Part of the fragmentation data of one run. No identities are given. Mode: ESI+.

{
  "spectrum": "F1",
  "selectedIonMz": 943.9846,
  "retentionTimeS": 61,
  "data": [[158.9633, 0.11], [226.9527, 0.34], [502.2171, 0.08], [573.2424, 0.26], [574.2499, 0.16], [575.2524, 0.09], [576.2537, 0.07], [615.5711, 0.09], [616.5895, 0.07], [629.2368, 0.17], [630.2389, 0.13], [661.2580, 0.11], [662.2604, 0.11], [939.5608, 0.67], [940.5636, 1.00], [941.5679, 0.53], [941.6633, 0.07], [943.9950, 0.77]]
}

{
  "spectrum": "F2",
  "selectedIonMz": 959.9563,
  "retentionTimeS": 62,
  "data": [[204.0436, 0.05], [311.3640, 0.05], [368.9801, 0.03], [371.8259, 0.04], [757.7023, 0.03], [786.7241, 0.04], [790.6868, 0.03], [796.6129, 0.03], [799.7108, 0.03], [809.1880, 0.03], [809.6183, 0.06], [822.8490, 0.04], [842.0671, 0.04], [860.1057, 0.03], [941.0152, 0.04], [956.2347, 0.03], [957.9690, 0.05], [959.9644, 1.00]]
}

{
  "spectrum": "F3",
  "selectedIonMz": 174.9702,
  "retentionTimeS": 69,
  "data": [[64.0832, 0.11], [97.0139, 0.12], [97.9946, 0.40], [106.9995, 0.79], [116.0054, 1.00], [117.0040, 0.19], [117.9992, 0.10], [125.0118, 0.11], [125.0874, 0.10], [134.9788, 0.11], [137.0019, 0.73], [137.9961, 0.10], [140.0725, 0.11], [146.0062, 0.45], [146.1190, 0.11], [147.0021, 0.20], [173.0796, 0.16], [174.9723, 0.10]]
}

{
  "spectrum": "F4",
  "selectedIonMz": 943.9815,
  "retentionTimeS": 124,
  "data": [[151.0753, 0.03], [389.8532, 0.05], [433.4213, 0.04], [492.8807, 0.03], [566.8656, 0.04], [676.0192, 0.03], [740.0142, 0.04], [796.9053, 0.03], [799.2498, 0.04], [814.5811, 0.04], [861.8931, 0.03], [925.8939, 0.03], [940.9485, 0.04], [941.0266, 0.04], [941.4614, 0.04], [941.5041, 0.04], [941.8522, 0.03], [943.9929, 1.00]]
}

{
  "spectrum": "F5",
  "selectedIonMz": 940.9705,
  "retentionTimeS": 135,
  "data": [[330.9055, 0.50], [343.1590, 0.37], [371.8375, 0.37], [398.3631, 1.00], [411.9100, 0.47], [425.4576, 0.56], [442.9443, 0.44], [443.3423, 0.65], [575.2164, 0.49], [741.6392, 0.41], [828.8486, 0.39], [863.9390, 0.45], [898.9034, 0.39], [901.9962, 0.27]]
}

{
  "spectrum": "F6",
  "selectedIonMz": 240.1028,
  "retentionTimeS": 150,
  "data": [[97.0081, 0.14], [109.1005, 0.10], [139.0546, 0.08], [151.0067, 0.08], [162.9724, 0.81], [180.9859, 0.25], [181.9860, 0.08], [187.0574, 0.09], [192.9691, 0.08], [199.9564, 0.08], [199.9986, 0.08], [209.0142, 0.09], [210.1292, 0.09], [213.9952, 0.09], [231.7950, 0.08], [238.0918, 0.10], [238.1320, 0.11], [240.1057, 1.00]]
}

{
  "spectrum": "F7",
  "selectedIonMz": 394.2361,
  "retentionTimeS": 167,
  "data": [[128.0599, 0.15], [140.0523, 0.14], [170.1026, 0.12], [219.1054, 0.11], [240.1285, 0.12], [244.0918, 0.11], [356.1982, 0.13], [358.2195, 0.27], [359.2222, 0.22], [360.2172, 0.18], [375.2187, 0.13], [376.2310, 1.00], [377.2233, 0.23], [378.1708, 0.12], [378.2290, 0.16], [379.2261, 0.15], [392.2259, 0.15], [394.2391, 0.83]]
}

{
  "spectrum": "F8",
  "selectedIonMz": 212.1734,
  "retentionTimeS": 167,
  "data": [[54.8926, 0.04], [110.0971, 0.07], [135.0520, 0.06], [140.0535, 0.04], [152.1427, 0.17], [154.0964, 0.04], [156.0741, 0.04], [166.1443, 0.04], [170.1532, 0.45], [171.1552, 0.11], [178.0691, 0.04], [185.0486, 0.04], [189.0660, 0.04], [195.0786, 0.04], [196.0387, 0.04], [202.1206, 0.04], [210.1089, 0.06], [212.1755, 1.00]]
}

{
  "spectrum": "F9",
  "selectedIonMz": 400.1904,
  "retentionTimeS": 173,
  "data": [[147.1021, 0.17], [152.0496, 0.19], [153.0591, 0.15], [176.0455, 0.18], [178.0668, 0.45], [186.0922, 0.25], [189.1207, 0.16], [190.0661, 0.35], [204.0474, 0.20], [216.0415, 0.18], [217.0451, 0.19], [218.0621, 0.25], [232.0853, 0.17], [286.1254, 0.27], [344.1327, 0.17], [397.2361, 0.23], [398.1721, 0.30], [400.1910, 1.00]]
}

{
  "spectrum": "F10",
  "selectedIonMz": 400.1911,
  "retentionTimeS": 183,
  "data": [[121.0276, 0.24], [131.0827, 0.28], [168.0466, 0.24], [180.0766, 0.32], [185.0105, 0.24], [191.0762, 0.29], [210.0943, 0.41], [226.1514, 0.25], [234.0914, 0.39], [249.1420, 0.32], [271.1623, 0.28], [273.0906, 0.24], [332.0970, 0.26], [372.2745, 0.26], [384.1957, 0.33], [386.2089, 0.71], [398.1823, 0.26], [400.1955, 1.00]]
}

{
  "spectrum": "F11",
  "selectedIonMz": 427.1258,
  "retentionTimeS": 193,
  "data": [[114.0571, 0.09], [133.1024, 0.08], [220.0799, 0.08], [247.1293, 0.18], [265.2250, 0.08], [374.2488, 0.08], [375.1853, 0.08], [376.2129, 0.10], [388.1924, 0.10], [389.1870, 0.11], [390.1907, 0.09], [406.2058, 0.11], [408.1676, 0.11], [410.1933, 0.11], [424.2144, 0.14], [424.2480, 0.18], [425.2297, 0.21], [427.1288, 1.00]]
}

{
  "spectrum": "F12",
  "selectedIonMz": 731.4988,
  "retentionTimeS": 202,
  "data": [[131.0873, 0.10], [148.0596, 0.09], [161.0711, 0.12], [220.1702, 0.10], [271.1310, 0.10], [328.2101, 0.09], [361.1545, 0.09], [372.2173, 0.09], [392.2141, 0.09], [401.2398, 0.09], [446.1960, 0.11], [450.2619, 0.14], [598.7784, 0.10], [674.3069, 0.11], [683.3966, 0.11], [728.4702, 0.15], [729.4826, 0.17], [731.4999, 1.00]]
}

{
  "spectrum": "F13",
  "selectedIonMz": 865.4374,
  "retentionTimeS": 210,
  "data": [[163.1488, 0.08], [212.1069, 0.08], [233.1117, 0.08], [235.1214, 0.08], [292.1347, 0.08], [339.2032, 0.08], [391.2804, 0.07], [430.2008, 0.07], [442.2022, 0.14], [444.2169, 1.00], [445.2237, 0.43], [446.2089, 0.20], [458.1719, 0.08], [474.2032, 0.07], [501.2347, 0.08], [549.2589, 0.08], [613.2002, 0.07], [774.4299, 0.08]]
}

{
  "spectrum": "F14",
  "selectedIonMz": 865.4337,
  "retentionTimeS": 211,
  "data": [[305.1201, 0.08], [375.2374, 0.09], [386.1503, 0.08], [391.1467, 0.08], [430.2054, 0.12], [442.2099, 0.07], [443.2176, 0.11], [444.2136, 1.00], [445.2182, 0.13], [450.1647, 0.08], [565.1085, 0.07], [576.3430, 0.07], [587.3455, 0.08], [630.0660, 0.08], [668.2123, 0.07], [736.7904, 0.08], [807.8577, 0.08], [854.3716, 0.08]]
}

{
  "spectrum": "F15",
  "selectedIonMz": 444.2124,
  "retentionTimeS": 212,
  "data": [[137.1741, 0.07], [192.1074, 0.07], [200.8579, 0.08], [219.0289, 0.07], [222.0968, 0.11], [299.1909, 0.07], [318.1444, 0.08], [345.1746, 0.09], [370.2167, 0.10], [409.0832, 0.08], [424.1714, 0.07], [426.1830, 0.08], [428.0638, 0.08], [428.1836, 0.08], [434.7062, 0.08], [442.2027, 0.34], [442.2657, 0.09], [444.2161, 1.00]]
}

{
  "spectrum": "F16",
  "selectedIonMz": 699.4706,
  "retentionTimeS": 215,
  "data": [[109.0984, 0.09], [123.0901, 0.08], [152.0601, 0.09], [187.9976, 0.10], [292.8904, 0.09], [313.1421, 0.10], [318.9171, 0.10], [372.0943, 0.09], [375.1833, 0.10], [461.2143, 0.10], [494.3593, 0.08], [495.7075, 0.08], [525.3828, 0.08], [543.2031, 0.08], [678.3956, 0.08], [693.2542, 0.08], [697.3948, 0.10], [699.4742, 1.00]]
}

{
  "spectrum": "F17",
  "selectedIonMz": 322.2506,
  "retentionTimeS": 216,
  "data": [[105.0694, 0.24], [135.1353, 0.08], [147.1095, 0.07], [154.0742, 0.08], [174.0997, 0.11], [182.1084, 0.07], [209.1107, 0.07], [210.1227, 0.17], [218.1921, 0.13], [222.1590, 0.07], [239.1337, 0.07], [242.1586, 0.07], [251.1241, 0.32], [254.0381, 0.08], [255.1019, 0.07], [257.1402, 0.07], [320.2085, 0.07], [322.2512, 1.00]]
}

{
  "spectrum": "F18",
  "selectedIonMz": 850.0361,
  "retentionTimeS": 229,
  "data": [[170.0274, 0.06], [242.0533, 0.07], [317.1639, 0.05], [350.1731, 0.05], [388.1925, 0.05], [434.1920, 0.05], [437.1935, 1.00], [438.1950, 0.17], [439.2047, 0.07], [442.1737, 0.05], [457.1477, 0.08], [485.0779, 0.05], [502.0240, 0.07], [645.2074, 0.05], [808.0045, 0.10], [809.0165, 0.05], [846.5203, 0.08], [850.0400, 0.16]]
}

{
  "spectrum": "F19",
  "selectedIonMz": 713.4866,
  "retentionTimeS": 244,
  "data": [[203.1404, 0.02], [363.1768, 0.02], [365.2391, 0.02], [369.2512, 0.03], [434.0880, 0.02], [434.7475, 0.02], [445.2336, 0.03], [470.3310, 0.03], [605.8406, 0.02], [625.4386, 0.02], [630.8254, 0.02], [636.6721, 0.02], [663.6875, 0.02], [697.8412, 0.03], [710.3141, 0.02], [711.3430, 0.03], [711.4752, 0.04], [713.4933, 1.00]]
}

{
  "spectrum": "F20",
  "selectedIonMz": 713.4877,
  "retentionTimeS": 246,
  "data": [[250.1813, 0.01], [296.2238, 0.01], [351.2304, 0.01], [361.2176, 0.01], [365.7145, 0.01], [418.2425, 0.01], [443.2494, 0.01], [449.7845, 0.01], [464.3169, 0.01], [465.3152, 0.01], [470.3410, 0.01], [663.3745, 0.01], [666.3226, 0.01], [668.4682, 0.01], [704.7997, 0.01], [710.4677, 0.01], [711.1256, 0.01], [713.4933, 1.00]]
}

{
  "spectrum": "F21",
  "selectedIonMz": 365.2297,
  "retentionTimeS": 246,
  "data": [[136.0528, 0.05], [195.1229, 0.04], [202.1060, 0.04], [246.9139, 0.04], [273.1696, 0.07], [275.1632, 0.05], [282.1845, 0.04], [305.1685, 0.05], [305.6937, 0.05], [316.1960, 0.05], [319.1641, 0.04], [321.1420, 0.04], [324.2056, 0.05], [324.7039, 0.04], [328.1990, 0.05], [337.2085, 0.05], [363.1814, 0.06], [365.2325, 1.00]]
}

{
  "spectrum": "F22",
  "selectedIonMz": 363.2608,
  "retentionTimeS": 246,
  "data": [[129.0265, 0.54], [140.0395, 0.53], [151.1117, 0.54], [190.0989, 0.65], [205.1221, 1.00], [214.0007, 0.55], [216.0874, 0.57], [222.1855, 0.68], [240.7266, 0.63], [245.1499, 0.57], [251.1344, 0.65], [265.1736, 0.67], [276.1379, 0.58], [282.1796, 0.55], [302.1779, 0.57], [314.6923, 0.98], [334.1951, 0.64], [361.2358, 0.76]]
}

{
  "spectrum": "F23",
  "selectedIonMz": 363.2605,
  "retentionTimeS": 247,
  "data": [[101.0319, 0.30], [147.0345, 0.30], [197.0932, 0.29], [199.0763, 0.31], [205.1221, 0.31], [215.0617, 0.36], [227.1264, 0.28], [273.1663, 0.28], [275.1566, 0.33], [294.1721, 0.30], [297.1630, 0.31], [301.1732, 0.28], [305.6826, 1.00], [314.6839, 0.33], [319.1656, 0.47], [322.1839, 0.51], [336.1896, 0.49], [337.1718, 0.36]]
}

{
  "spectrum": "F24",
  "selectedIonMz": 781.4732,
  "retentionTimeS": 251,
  "data": [[226.9572, 0.08], [248.1221, 0.08], [253.0207, 0.08], [288.9155, 0.08], [306.1114, 0.10], [357.1489, 0.09], [365.2352, 0.09], [487.3065, 0.08], [557.3619, 0.08], [560.5331, 0.08], [605.4485, 0.09], [713.4958, 1.00], [714.4945, 0.34], [715.4979, 0.11], [716.5171, 0.09], [729.4535, 0.13], [735.4753, 0.18], [777.3566, 0.08]]
}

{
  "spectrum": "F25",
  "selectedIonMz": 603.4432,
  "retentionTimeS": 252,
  "data": [[100.1132, 0.14], [146.1238, 0.08], [169.0555, 0.07], [222.1857, 0.31], [223.1874, 0.09], [237.0632, 0.07], [250.1797, 1.00], [251.1831, 0.12], [363.2670, 0.21], [364.2672, 0.11], [365.2314, 0.07], [365.7413, 0.11], [398.6526, 0.07], [476.3490, 0.08], [534.3017, 0.07], [584.5464, 0.06], [601.3356, 0.07], [603.4512, 0.99]]
}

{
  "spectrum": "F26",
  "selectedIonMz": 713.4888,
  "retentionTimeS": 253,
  "data": [[365.2330, 0.04], [365.7341, 0.02], [366.2355, 0.01], [464.3188, 0.02], [710.4841, 0.01], [710.9880, 0.01], [711.4888, 0.01], [713.4948, 1.00]]
}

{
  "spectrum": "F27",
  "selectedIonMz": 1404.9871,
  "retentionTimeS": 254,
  "data": [[713.4905, 1.00], [714.4965, 0.58], [715.4932, 0.16]]
}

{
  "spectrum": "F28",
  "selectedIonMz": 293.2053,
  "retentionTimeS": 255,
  "data": [[137.0646, 0.07], [149.0939, 0.30], [154.0742, 0.08], [160.1298, 0.16], [193.0809, 0.31], [194.0878, 0.07], [199.1018, 0.07], [216.1344, 0.07], [223.0706, 0.07], [235.1765, 0.07], [251.2135, 0.07], [261.1866, 0.07], [275.1968, 0.07], [276.2010, 0.07], [291.1323, 0.08], [291.1905, 0.07], [291.2256, 0.11], [293.2069, 1.00]]
}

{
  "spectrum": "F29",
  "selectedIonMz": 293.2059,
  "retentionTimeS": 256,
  "data": [[137.0623, 0.06], [142.1553, 0.05], [160.1305, 0.09], [165.9699, 0.05], [183.1153, 0.05], [193.0840, 0.27], [203.1150, 0.06], [207.1052, 0.09], [216.1959, 0.06], [221.1212, 0.08], [223.9454, 0.05], [229.1876, 0.05], [273.1633, 0.06], [273.1863, 0.06], [275.1450, 0.06], [275.2008, 0.06], [291.1890, 0.11], [293.2081, 1.00]]
}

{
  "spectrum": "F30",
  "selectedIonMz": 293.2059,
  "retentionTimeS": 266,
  "data": [[157.0403, 0.07], [158.9614, 0.08], [160.1398, 0.06], [193.0797, 0.09], [205.9811, 0.05], [211.8983, 0.05], [221.1161, 0.04], [254.0951, 0.05], [260.1074, 0.13], [269.1259, 0.06], [273.2176, 0.08], [275.1974, 0.16], [276.2014, 0.07], [277.1791, 0.08], [277.2117, 0.07], [278.2354, 0.05], [291.1880, 0.14], [293.2085, 1.00]]
}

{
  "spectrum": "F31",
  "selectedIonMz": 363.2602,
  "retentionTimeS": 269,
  "data": [[169.1046, 0.68], [225.1290, 0.82], [226.9521, 1.00], [232.1221, 0.80], [240.2173, 0.69], [244.1506, 0.92], [251.0838, 0.86], [295.1321, 0.68], [314.1122, 0.89], [324.1876, 0.73], [330.9736, 0.66], [331.1873, 0.97], [336.1087, 0.66], [336.8175, 0.85], [351.7236, 0.83], [357.1525, 0.73], [361.1503, 0.92], [361.2307, 0.70]]
}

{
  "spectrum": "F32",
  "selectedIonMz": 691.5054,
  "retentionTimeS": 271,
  "data": [[250.1787, 1.00], [251.1800, 0.17], [252.1855, 0.08], [262.1299, 0.08], [281.1476, 0.07], [351.0708, 0.07], [363.2654, 0.33], [364.2628, 0.10], [469.1936, 0.07], [505.0915, 0.07], [528.4798, 0.08], [559.1299, 0.07], [592.2798, 0.07], [603.4461, 0.31], [604.4515, 0.11], [648.3093, 0.07], [673.8517, 0.08], [689.3724, 0.17]]
}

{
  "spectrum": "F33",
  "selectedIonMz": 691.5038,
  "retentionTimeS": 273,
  "data": [[222.1827, 0.13], [248.0439, 0.11], [249.8683, 0.11], [250.1793, 0.90], [251.1809, 0.15], [255.1812, 0.10], [322.1487, 0.11], [342.2413, 0.10], [352.8669, 0.10], [362.1573, 0.12], [363.2621, 1.00], [365.2620, 0.11], [404.2231, 0.11], [469.0990, 0.12], [562.2746, 0.10], [590.2912, 0.11], [603.4426, 0.47], [689.3543, 0.13]]
}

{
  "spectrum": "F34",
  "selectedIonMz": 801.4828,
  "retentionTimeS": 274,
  "data": [[218.0961, 0.06], [299.1804, 0.07], [316.2039, 0.06], [381.2515, 0.06], [395.1794, 0.07], [395.2229, 0.08], [414.1178, 0.07], [438.1609, 0.10], [452.7990, 0.07], [453.7693, 0.06], [455.2628, 0.07], [534.7802, 0.07], [581.3367, 0.06], [638.4710, 0.09], [775.2110, 0.07], [775.3163, 0.06], [799.4827, 0.06], [801.4873, 1.00]]
}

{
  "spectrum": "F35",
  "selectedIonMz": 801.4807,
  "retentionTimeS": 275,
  "data": [[211.1023, 0.03], [269.2238, 0.03], [377.2496, 0.04], [403.2233, 0.04], [454.2145, 0.04], [455.2712, 0.03], [476.2292, 0.03], [490.3400, 0.03], [530.2932, 0.03], [538.2605, 0.03], [671.4054, 0.03], [709.4340, 0.03], [723.8305, 0.03], [728.6181, 0.03], [737.5250, 0.03], [748.7278, 0.03], [799.0385, 0.03], [801.4863, 1.00]]
}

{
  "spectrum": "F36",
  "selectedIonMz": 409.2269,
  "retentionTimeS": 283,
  "data": [[151.0738, 0.11], [236.0958, 0.05], [236.7691, 0.05], [239.0970, 0.06], [247.1414, 0.08], [257.1040, 0.10], [288.1681, 0.07], [307.1536, 0.05], [309.2017, 0.14], [310.2058, 0.07], [319.6779, 0.08], [325.1664, 0.11], [330.6851, 0.08], [343.1725, 0.06], [370.2250, 0.07], [386.7192, 0.05], [393.2668, 0.05], [409.2302, 1.00]]
}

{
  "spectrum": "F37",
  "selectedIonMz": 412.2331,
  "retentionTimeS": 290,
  "data": [[105.0712, 0.11], [117.0672, 0.12], [187.1009, 0.09], [190.1814, 0.09], [247.1358, 0.09], [262.1008, 0.09], [298.1576, 0.10], [299.1805, 0.10], [307.1588, 0.20], [325.1701, 0.09], [330.6519, 0.09], [331.1731, 0.10], [343.1689, 0.16], [367.7042, 0.10], [409.2310, 0.77], [409.7311, 1.00], [410.2352, 0.23], [410.7280, 0.18]]
}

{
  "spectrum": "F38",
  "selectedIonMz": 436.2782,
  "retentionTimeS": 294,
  "data": [[144.0813, 0.13], [153.0629, 0.11], [175.1199, 0.10], [194.0640, 0.10], [219.0876, 0.10], [219.1171, 0.10], [223.1656, 0.10], [239.1452, 0.11], [247.0870, 0.10], [275.1204, 0.10], [283.0964, 0.10], [291.1320, 0.11], [360.1754, 0.10], [404.2349, 0.11], [406.2000, 0.25], [419.4767, 0.10], [429.9391, 0.10], [436.2791, 1.00]]
}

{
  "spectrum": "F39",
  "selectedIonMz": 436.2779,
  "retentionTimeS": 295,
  "data": [[107.0480, 0.12], [124.9650, 0.06], [137.0925, 0.06], [165.0890, 0.07], [178.0571, 0.06], [192.0908, 0.06], [250.1797, 0.10], [259.9657, 0.08], [260.1198, 0.06], [270.0865, 0.06], [308.1064, 0.06], [323.2390, 0.06], [370.1925, 0.08], [405.1675, 0.07], [405.2259, 0.07], [406.2076, 0.07], [416.2264, 0.08], [436.2807, 1.00]]
}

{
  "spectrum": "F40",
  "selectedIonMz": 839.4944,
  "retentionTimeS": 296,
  "data": [[107.9643, 0.07], [150.0666, 0.07], [207.1337, 0.07], [222.1708, 0.07], [248.1442, 0.08], [369.1633, 0.08], [385.1360, 0.08], [411.1829, 0.08], [428.2325, 0.07], [436.2967, 0.06], [545.1343, 0.07], [550.2202, 0.07], [598.2767, 0.08], [601.2546, 0.07], [644.2773, 0.07], [789.1368, 0.07], [801.4783, 0.07], [839.5013, 1.00]]
}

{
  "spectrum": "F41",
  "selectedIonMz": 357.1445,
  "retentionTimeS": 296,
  "data": [[119.0870, 0.20], [134.0961, 0.21], [140.0560, 0.23], [141.0903, 0.34], [158.9188, 0.21], [159.0769, 0.21], [175.0726, 0.22], [181.0903, 0.20], [211.0705, 0.29], [219.0886, 0.37], [245.1251, 0.26], [287.0042, 0.19], [289.1863, 0.25], [307.1082, 0.19], [313.1804, 0.22], [322.2165, 0.22], [328.2905, 0.22], [357.1486, 1.00]]
}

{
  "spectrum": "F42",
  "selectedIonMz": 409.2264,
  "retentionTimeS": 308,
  "data": [[182.0558, 0.04], [184.0942, 0.05], [246.1288, 0.04], [249.1076, 0.05], [252.9945, 0.07], [253.9969, 0.05], [257.1370, 0.05], [298.1796, 0.06], [305.1410, 0.06], [307.1466, 0.06], [309.2008, 0.07], [325.1685, 0.08], [356.7017, 0.06], [385.2543, 0.05], [388.6984, 0.05], [401.7303, 0.04], [407.2417, 0.07], [409.2303, 1.00]]
}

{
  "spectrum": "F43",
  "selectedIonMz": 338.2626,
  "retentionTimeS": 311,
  "data": [[109.0485, 0.07], [155.0664, 0.06], [165.1090, 0.06], [213.0093, 0.07], [219.1349, 0.06], [234.1526, 0.07], [237.1093, 0.11], [238.1278, 0.07], [258.1194, 0.08], [263.1628, 0.07], [263.2039, 0.06], [271.9739, 0.08], [295.1256, 0.06], [297.0158, 0.06], [323.1979, 0.07], [336.2281, 0.10], [336.3067, 0.06], [338.2654, 1.00]]
}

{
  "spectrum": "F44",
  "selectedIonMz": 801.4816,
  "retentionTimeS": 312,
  "data": [[141.0754, 0.02], [166.0597, 0.02], [217.0981, 0.02], [256.1042, 0.01], [301.1805, 0.02], [309.1415, 0.01], [377.2371, 0.02], [401.2399, 0.02], [446.0826, 0.01], [459.2980, 0.01], [490.3366, 0.04], [568.1738, 0.02], [620.3629, 0.02], [654.0231, 0.02], [659.7921, 0.01], [691.3066, 0.02], [699.9357, 0.01], [801.4855, 1.00]]
}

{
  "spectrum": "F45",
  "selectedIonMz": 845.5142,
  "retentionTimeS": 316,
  "data": [[166.0647, 0.05], [173.0979, 0.05], [226.9513, 0.05], [309.1028, 0.05], [311.9258, 0.05], [338.2582, 0.05], [347.0997, 0.06], [424.1772, 0.06], [529.0245, 0.05], [539.2490, 0.05], [685.3016, 0.05], [703.7787, 0.05], [798.1631, 0.05], [808.0037, 0.19], [820.3895, 0.05], [843.3603, 0.05], [843.4332, 0.05], [845.5184, 1.00]]
}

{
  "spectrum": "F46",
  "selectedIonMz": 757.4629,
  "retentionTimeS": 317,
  "data": [[243.1225, 0.04], [396.2522, 0.05], [401.2436, 0.04], [414.1745, 0.04], [427.1459, 0.05], [447.2473, 0.04], [484.8321, 0.05], [486.2880, 0.04], [546.3476, 0.04], [551.2896, 0.05], [554.8653, 0.04], [591.0069, 0.04], [600.2253, 0.04], [613.7922, 0.04], [660.9627, 0.06], [707.4787, 0.04], [717.2208, 0.04], [757.4666, 1.00]]
}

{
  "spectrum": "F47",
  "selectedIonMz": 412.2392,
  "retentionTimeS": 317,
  "data": [[139.0099, 0.08], [146.1069, 0.08], [207.1795, 0.09], [226.1152, 0.09], [244.1321, 0.10], [285.1393, 0.12], [286.9805, 0.08], [307.1534, 0.13], [331.1730, 0.10], [338.9394, 0.09], [346.1956, 0.09], [371.1654, 0.13], [387.8747, 0.08], [389.1888, 0.08], [409.2316, 0.36], [409.7261, 0.26], [410.2299, 0.09], [412.2419, 1.00]]
}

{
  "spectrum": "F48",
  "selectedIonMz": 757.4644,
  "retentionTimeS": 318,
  "data": [[155.0663, 0.02], [253.0968, 0.02], [258.1495, 0.02], [287.1490, 0.02], [337.2379, 0.02], [342.1971, 0.02], [348.9041, 0.02], [357.1452, 0.02], [434.2829, 0.02], [527.6157, 0.02], [545.3247, 0.02], [546.6500, 0.02], [579.4189, 0.02], [663.2210, 0.02], [674.9166, 0.02], [735.3917, 0.02], [753.5291, 0.02], [757.4677, 1.00]]
}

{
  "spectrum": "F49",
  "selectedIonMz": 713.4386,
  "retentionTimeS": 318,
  "data": [[150.0958, 0.04], [154.0716, 0.04], [162.9658, 0.04], [222.2212, 0.04], [256.8753, 0.04], [293.0708, 0.04], [312.1403, 0.04], [315.8961, 0.04], [327.1184, 0.04], [336.2153, 0.04], [338.2693, 0.04], [370.8591, 0.04], [465.0817, 0.04], [588.7303, 0.04], [594.2626, 0.04], [610.3359, 0.04], [633.6727, 0.04], [713.4393, 1.00]]
}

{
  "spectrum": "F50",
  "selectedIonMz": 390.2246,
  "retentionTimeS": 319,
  "data": [[105.0723, 0.09], [114.0902, 0.08], [142.0869, 0.08], [151.0756, 0.29], [165.0864, 0.08], [220.9474, 0.08], [221.0776, 0.09], [221.1279, 0.08], [229.1482, 0.08], [277.7642, 0.10], [315.0690, 0.08], [343.6602, 0.08], [349.1495, 0.09], [369.7103, 0.08], [372.2083, 0.08], [373.7160, 0.09], [387.7242, 0.17], [390.2271, 1.00]]
}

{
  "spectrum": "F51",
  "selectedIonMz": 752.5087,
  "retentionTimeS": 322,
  "data": [[133.0863, 0.42], [175.1121, 0.42], [218.2019, 0.46], [223.1479, 0.39], [226.9514, 0.42], [233.1999, 0.37], [276.1910, 0.37], [310.1149, 0.41], [397.1839, 0.40], [415.1837, 0.39], [524.2293, 0.38], [581.9464, 0.49], [601.3767, 0.38], [614.2658, 0.38], [648.4515, 0.41], [685.3957, 0.41], [711.9625, 0.73], [752.5142, 1.00]]
}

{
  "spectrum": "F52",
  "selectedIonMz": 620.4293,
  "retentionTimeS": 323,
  "data": [[133.0863, 0.29], [151.1093, 0.27], [200.1083, 0.26], [211.1746, 0.25], [211.9069, 0.26], [233.1939, 0.39], [234.1917, 0.24], [251.0840, 0.26], [319.1623, 0.26], [376.8504, 0.25], [467.7034, 0.28], [513.2959, 0.24], [536.5212, 0.30], [570.6570, 0.27], [573.0938, 0.25], [593.2540, 0.27], [603.4072, 0.50], [620.4355, 1.00]]
}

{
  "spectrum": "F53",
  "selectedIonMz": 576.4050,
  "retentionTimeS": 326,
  "data": [[117.0672, 0.19], [127.0359, 0.18], [158.9640, 0.19], [192.0109, 0.19], [209.0889, 0.18], [214.1174, 0.20], [260.1648, 0.21], [277.2125, 0.35], [315.1786, 0.19], [322.0630, 0.20], [331.1646, 0.22], [352.1421, 0.19], [367.1663, 0.22], [476.3120, 0.18], [510.1002, 0.18], [559.3834, 0.40], [560.3918, 0.24], [576.4046, 1.00]]
}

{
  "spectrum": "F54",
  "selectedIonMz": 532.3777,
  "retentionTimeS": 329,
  "data": [[131.0725, 0.20], [147.0829, 0.18], [165.0916, 0.19], [170.0896, 0.17], [173.0561, 0.19], [215.0940, 0.18], [233.2060, 0.24], [234.1887, 0.17], [243.1288, 0.19], [262.2232, 0.18], [279.1890, 0.21], [321.2329, 0.19], [403.2369, 0.57], [429.3205, 0.24], [515.3552, 0.52], [516.4167, 0.17], [529.3040, 0.18], [532.3853, 1.00]]
}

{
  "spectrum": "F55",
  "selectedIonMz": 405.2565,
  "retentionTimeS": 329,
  "data": [[114.0337, 0.07], [123.0216, 0.08], [131.0828, 0.07], [153.0384, 0.08], [163.0425, 0.07], [175.1121, 0.08], [178.0649, 0.07], [199.0905, 0.07], [236.1419, 0.07], [269.1161, 0.07], [278.0563, 0.08], [293.1464, 0.07], [294.1519, 0.10], [352.6576, 0.10], [386.2146, 0.11], [389.2401, 0.11], [402.2569, 0.08], [405.2614, 1.00]]
}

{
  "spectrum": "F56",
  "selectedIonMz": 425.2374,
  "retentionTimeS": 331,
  "data": [[91.0591, 0.08], [109.0672, 0.08], [113.0159, 0.08], [121.0649, 0.08], [133.0901, 0.10], [134.0971, 0.25], [138.0402, 0.09], [145.0409, 0.11], [147.0974, 0.08], [156.0716, 0.09], [173.0349, 0.17], [174.0235, 0.08], [176.9975, 0.08], [209.0127, 0.61], [211.0135, 0.17], [219.0948, 1.00], [267.1576, 0.08], [315.1815, 0.16]]
}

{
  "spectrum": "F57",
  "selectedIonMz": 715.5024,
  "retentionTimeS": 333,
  "data": [[179.1167, 0.04], [181.1198, 0.05], [215.0795, 0.04], [223.1004, 0.04], [226.9514, 0.04], [259.0714, 0.04], [346.0996, 0.07], [366.2365, 0.04], [371.1545, 0.04], [449.0838, 0.05], [464.3223, 0.06], [466.3445, 0.04], [568.6860, 0.04], [573.3084, 0.05], [580.6750, 0.05], [712.2890, 0.05], [713.4408, 0.66], [715.5061, 1.00]]
}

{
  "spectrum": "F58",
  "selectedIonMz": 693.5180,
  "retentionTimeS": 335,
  "data": [[96.0696, 0.07], [100.1100, 0.08], [139.1125, 0.11], [224.1599, 0.06], [224.1956, 0.24], [225.1973, 0.06], [252.1953, 1.00], [253.1990, 0.11], [324.2311, 0.06], [365.2798, 0.42], [366.2838, 0.16], [511.1212, 0.06], [605.4579, 0.50], [605.6354, 0.07], [606.4627, 0.12], [690.3494, 0.07], [690.5063, 0.08], [691.3568, 0.07]]
}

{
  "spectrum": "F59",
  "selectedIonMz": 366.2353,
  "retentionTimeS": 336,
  "data": [[177.0850, 0.08], [178.0848, 0.08], [179.0821, 0.08], [179.9701, 0.09], [238.0327, 0.09], [303.6793, 0.09], [308.1556, 0.09], [309.1171, 0.09], [315.7076, 0.11], [316.1865, 0.09], [322.7206, 0.11], [325.1384, 0.10], [339.2058, 0.09], [345.2154, 0.12], [355.1963, 0.08], [359.7378, 0.09], [364.2650, 0.10], [366.2388, 1.00]]
}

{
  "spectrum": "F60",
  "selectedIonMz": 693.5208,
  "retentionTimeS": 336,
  "data": [[224.1659, 0.06], [224.1998, 0.09], [252.1968, 1.00], [253.1977, 0.18], [253.2364, 0.07], [254.2020, 0.06], [304.8978, 0.06], [363.2644, 0.07], [365.2777, 0.63], [366.2328, 0.08], [366.2815, 0.10], [389.1539, 0.08], [424.8953, 0.07], [599.7725, 0.07], [605.4604, 0.40], [606.4645, 0.22], [606.5258, 0.10], [607.4680, 0.06]]
}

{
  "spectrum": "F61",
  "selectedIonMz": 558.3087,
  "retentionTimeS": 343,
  "data": [[135.0520, 0.03], [137.0483, 0.03], [153.9952, 0.03], [164.0730, 0.03], [220.9298, 0.03], [221.0867, 0.04], [279.1303, 0.03], [288.1560, 0.09], [288.9236, 0.03], [378.1654, 0.03], [443.2249, 0.03], [447.7319, 0.03], [455.2886, 0.07], [501.2883, 0.04], [522.2927, 0.03], [528.5012, 0.03], [539.5037, 0.03], [558.3145, 1.00]]
}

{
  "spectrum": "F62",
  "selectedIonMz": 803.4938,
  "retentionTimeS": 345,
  "data": [[288.1045, 0.09], [299.0705, 0.09], [301.1149, 0.09], [347.2744, 0.10], [371.1584, 0.12], [433.0689, 0.10], [450.2198, 0.09], [456.8697, 0.10], [490.3314, 0.20], [491.3416, 0.09], [494.1360, 0.09], [524.1795, 0.10], [547.2788, 0.10], [559.3094, 0.10], [624.7922, 0.10], [792.3222, 0.09], [801.4936, 0.28], [803.5038, 1.00]]
}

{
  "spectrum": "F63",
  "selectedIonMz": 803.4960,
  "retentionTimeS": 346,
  "data": [[221.1429, 0.06], [248.1476, 0.09], [403.2318, 0.06], [438.1906, 0.06], [462.1812, 0.05], [468.9658, 0.05], [490.3322, 0.11], [491.3275, 0.11], [524.5215, 0.05], [529.3298, 0.05], [537.7856, 0.07], [555.8087, 0.08], [558.3191, 0.11], [559.3245, 0.07], [575.3023, 0.05], [746.5738, 0.06], [801.4924, 0.13], [803.5020, 1.00]]
}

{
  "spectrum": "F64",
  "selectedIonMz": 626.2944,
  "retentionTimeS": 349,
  "data": [[196.1307, 0.08], [221.0866, 0.05], [275.1272, 0.06], [281.1712, 0.07], [288.1503, 0.16], [293.1442, 0.06], [373.1842, 0.06], [447.1088, 0.05], [470.1299, 0.05], [486.2567, 0.11], [558.3141, 1.00], [558.4019, 0.06], [559.3152, 0.46], [560.3174, 0.08], [578.6913, 0.05], [580.2941, 0.13], [581.3022, 0.07], [624.2693, 0.06]]
}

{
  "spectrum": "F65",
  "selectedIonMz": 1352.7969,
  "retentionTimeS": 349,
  "data": [[331.9414, 0.03], [430.1952, 0.03], [494.2862, 0.03], [545.2831, 0.03], [558.3182, 0.10], [655.2552, 0.03], [730.2363, 0.03], [754.9872, 0.03], [756.2674, 0.03], [803.6887, 0.03], [817.4814, 1.00], [818.4867, 0.46], [818.5788, 0.03], [818.7801, 0.03], [819.4872, 0.19], [820.4950, 0.07], [1037.6671, 0.03], [1195.5769, 0.03]]
}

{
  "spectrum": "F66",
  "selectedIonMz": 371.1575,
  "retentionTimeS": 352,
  "data": [[120.0816, 0.09], [121.0956, 0.07], [139.1180, 0.10], [217.0277, 0.08], [225.9333, 0.09], [243.0110, 0.08], [244.1105, 0.07], [256.2953, 0.08], [260.1296, 0.09], [285.0959, 0.09], [288.1383, 0.08], [308.0473, 0.09], [335.0598, 0.11], [342.1458, 0.09], [353.2560, 0.08], [368.2227, 0.16], [369.2244, 0.08], [371.1631, 1.00]]
}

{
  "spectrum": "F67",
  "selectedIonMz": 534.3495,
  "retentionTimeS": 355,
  "data": [[121.1038, 0.07], [220.1684, 0.12], [221.1687, 0.03], [238.1863, 0.04], [248.1638, 0.12], [249.1643, 0.03], [266.1725, 0.05], [433.3040, 0.12], [434.3149, 0.03], [451.3181, 0.03], [461.2968, 0.10], [462.3004, 0.10], [463.2982, 0.05], [489.2729, 0.03], [508.3381, 0.30], [509.3386, 0.04], [532.3398, 0.03], [534.3560, 1.00]]
}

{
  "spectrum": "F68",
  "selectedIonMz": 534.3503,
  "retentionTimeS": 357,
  "data": [[90.9111, 0.01], [150.0959, 0.02], [218.1139, 0.02], [220.1683, 0.04], [248.1629, 0.01], [290.1680, 0.02], [294.2443, 0.01], [348.2183, 0.02], [365.2403, 0.01], [408.9626, 0.01], [433.3064, 0.05], [461.3015, 0.03], [462.2975, 0.16], [463.2950, 0.03], [508.3362, 0.05], [508.3809, 0.02], [509.3351, 0.01], [534.3540, 1.00]]
}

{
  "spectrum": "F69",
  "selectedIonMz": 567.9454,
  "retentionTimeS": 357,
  "data": [[112.0218, 0.10], [223.0975, 0.07], [308.0962, 0.05], [436.0298, 0.06], [494.0001, 0.11], [494.9981, 0.07], [495.9960, 0.11], [497.9967, 0.16], [529.9719, 0.20], [530.9957, 0.05], [531.9754, 0.19], [532.9703, 0.05], [533.9739, 0.07], [534.9702, 0.07], [564.3812, 0.06], [565.9539, 0.57], [566.3434, 0.06], [567.9495, 1.00]]
}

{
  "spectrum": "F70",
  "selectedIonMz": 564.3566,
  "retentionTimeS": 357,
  "data": [[112.0217, 0.40], [118.0404, 0.25], [152.0037, 0.76], [179.0831, 0.38], [214.1432, 0.63], [253.0731, 0.40], [313.0519, 0.26], [388.1982, 0.26], [436.0378, 0.51], [437.0400, 0.27], [442.7515, 0.26], [494.0031, 0.95], [495.9978, 0.60], [529.3088, 0.28], [529.9763, 0.62], [531.9709, 0.43], [562.3411, 0.58], [564.3633, 1.00]]
}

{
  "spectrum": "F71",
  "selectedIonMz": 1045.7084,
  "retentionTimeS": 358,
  "data": [[216.7698, 0.09], [239.0931, 0.09], [391.2570, 0.10], [410.7434, 0.09], [441.7345, 0.09], [462.2911, 0.16], [498.9006, 0.10], [512.4584, 0.09], [523.1912, 0.10], [534.3553, 1.00], [535.3575, 0.33], [564.3237, 0.08], [569.9402, 0.15], [571.9360, 0.09], [649.0855, 0.08], [714.1866, 0.09], [955.4040, 0.10], [1043.5867, 0.10]]
}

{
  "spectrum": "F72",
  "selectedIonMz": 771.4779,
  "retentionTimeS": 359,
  "data": [[93.0564, 0.10], [112.0217, 0.10], [185.1407, 0.10], [226.9530, 0.18], [274.1675, 0.16], [296.0289, 0.09], [362.9078, 0.09], [389.9748, 0.10], [418.0762, 0.09], [459.3274, 0.09], [495.9803, 0.09], [534.3557, 0.15], [558.3120, 0.12], [567.9841, 0.10], [569.9410, 0.11], [590.4124, 0.12], [767.4488, 0.09], [771.4822, 1.00]]
}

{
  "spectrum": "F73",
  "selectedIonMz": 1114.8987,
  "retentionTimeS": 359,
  "data": [[493.9976, 0.06], [495.9962, 0.10], [496.9988, 0.02], [497.9955, 0.06], [529.9755, 0.07], [531.9712, 0.12], [532.9750, 0.03], [533.9684, 0.10], [534.9744, 0.03], [565.9532, 0.45], [566.9563, 0.08], [567.9510, 1.00], [568.9522, 0.28], [569.9480, 0.83], [570.9498, 0.17], [571.9435, 0.36], [572.9460, 0.07], [573.9402, 0.06]]
}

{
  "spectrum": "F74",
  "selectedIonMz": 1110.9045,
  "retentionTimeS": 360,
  "data": [[438.0395, 0.04], [494.0006, 0.16], [495.9963, 0.19], [497.0028, 0.06], [497.9931, 0.06], [529.9764, 0.20], [530.9763, 0.08], [531.9734, 0.29], [533.9695, 0.10], [558.3116, 0.12], [559.3129, 0.06], [565.9539, 0.59], [566.9559, 0.18], [567.9504, 1.00], [568.9515, 0.26], [569.9467, 0.59], [570.9481, 0.11], [571.9412, 0.10]]
}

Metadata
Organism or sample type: Cyanobacteria
MS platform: maXis
Preparation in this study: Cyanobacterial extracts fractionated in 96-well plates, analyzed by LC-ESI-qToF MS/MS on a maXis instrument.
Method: LC-ESI-qToF MS/MS, maXis
Study: Cyanobacteria
Accession: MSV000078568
